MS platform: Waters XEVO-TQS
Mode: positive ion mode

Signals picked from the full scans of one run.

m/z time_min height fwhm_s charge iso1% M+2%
399.156 0.89 4.0e7 8 - - -
399.282 0.89 3.6e7 10 - - -
399.093 0.89 3.5e7 8 2 36 -
399.219 0.89 3.4e7 10 - - -
399.030 0.89 3.3e7 8 - - -
398.841 0.89 3.2e7 8 - - -
398.778 0.89 3.1e7 8 - - -
399.345 0.89 3.0e7 10 - - -
398.715 0.89 3.0e7 10 - - -
398.652 0.89 2.7e7 10 - - -
398.526 0.89 1.3e7 16 - - -
227.878 0.92 1.1e7 16 - - -
363.302 1.02 1.8e7 6 - - -
363.113 1.02 1.4e7 14 - - -
226.302 1.15 1.8e7 8 - - -
225.924 1.15 1.7e7 8 - - -
226.113 1.19 1.7e7 8 - - -
225.987 1.19 1.6e7 8 - - -
485.795 1.96 1.3e8 297 - - -
458.827 1.99 1.3e8 327 - - -
486.740 1.99 1.3e8 333 - - -
458.890 2.02 1.3e8 279 - - -
459.520 2.06 1.3e8 279 - - -
459.268 2.06 1.3e8 281 - - -
459.142 2.06 1.3e8 279 - - -
459.079 2.06 1.3e8 277 - - -
459.394 2.06 1.3e8 281 - - -
459.016 2.06 1.3e8 279 - - -
458.953 2.06 1.3e8 279 - - -
486.803 2.06 1.3e8 287 - - -
459.457 2.09 1.3e8 277 - - -
459.331 2.09 1.3e8 281 - - -
485.795 2.12 1.3e8 297 - - -
459.583 2.16 1.3e8 265 - - -
459.205 2.16 1.3e8 279 - - -
486.866 2.36 1.3e8 253 - - -
487.118 2.39 1.3e8 227 - - -
487.433 2.39 1.3e8 229 - - -
487.307 2.39 1.3e8 229 - - -
487.496 2.42 1.3e8 229 - - -
486.929 2.42 1.3e8 229 - - -
487.559 2.42 1.3e8 223 - - -
487.181 2.42 1.3e8 227 - - -
487.244 2.42 1.3e8 227 - - -
487.370 2.42 1.3e8 233 - - -
486.992 2.49 1.3e8 221 - - -
459.646 2.56 1.3e8 251 - - -
459.709 2.59 1.3e8 205 - - -
487.055 2.59 1.3e8 223 - - -
487.118 2.59 1.3e8 227 - - -
487.622 2.62 1.3e8 211 - - -
499.909 2.62 1.0e7 80 - - -
333.748 2.66 1.3e8 610 - - -
485.732 2.66 1.3e8 223 - - -
499.972 2.66 1.1e7 94 - - -
488.882 2.66 1.1e7 108 - - -
361.727 2.72 1.3e8 578 - - -
500.035 2.72 1.2e7 82 - - -
366.327 2.72 1.2e7 104 - - -
304.635 2.76 1.3e8 596 - - -
485.669 2.76 7.4e7 110 - - -
485.606 2.76 1.2e7 76 - - -
333.811 2.79 1.3e8 570 - - -
334.252 2.79 1.3e8 483 - - -
366.138 2.79 1.1e7 68 - - -
366.264 2.79 1.0e7 116 - - -
333.874 2.82 1.3e8 533 - - -
334.315 2.82 1.3e8 483 - - -
334.126 2.82 1.3e8 481 - - -
334.378 2.82 1.3e8 481 - - -
334.504 2.82 1.3e8 441 - - -
472.311 2.82 1.3e7 84 - - -
333.937 2.86 1.3e8 479 - - -
361.790 2.86 1.3e8 459 - - -
430.725 2.86 1.2e7 92 - - -
500.098 2.86 1.1e7 92 - - -
471.870 2.86 1.0e7 54 - - -
459.709 2.89 1.3e8 205 - - -
304.698 2.89 1.3e8 531 - - -
334.000 2.89 1.3e8 449 - - -
334.189 2.89 1.3e8 481 - - -
334.063 2.89 1.3e8 481 - - -
334.441 2.89 1.3e8 481 - - -
472.059 2.89 1.3e7 74 2 90 -
471.996 2.89 1.2e7 76 2 94 -
429.717 2.89 1.2e7 112 - - -
471.933 2.89 1.1e7 72 - - -
366.075 2.89 1.0e7 104 - - -
361.853 2.92 1.3e8 249 - - -
305.454 2.96 1.3e8 421 - - -
304.761 2.96 1.3e8 441 - - -
305.202 2.96 1.3e8 439 - - -
305.265 2.96 1.3e8 439 - - -
305.328 2.96 1.3e8 439 - - -
305.139 2.99 1.3e8 437 - - -
305.391 2.99 1.3e8 437 - - -
304.950 3.02 1.3e8 403 - - -
334.567 3.02 1.3e8 235 - - -
305.013 3.09 1.3e8 435 - - -
304.824 3.09 1.3e8 435 - - -
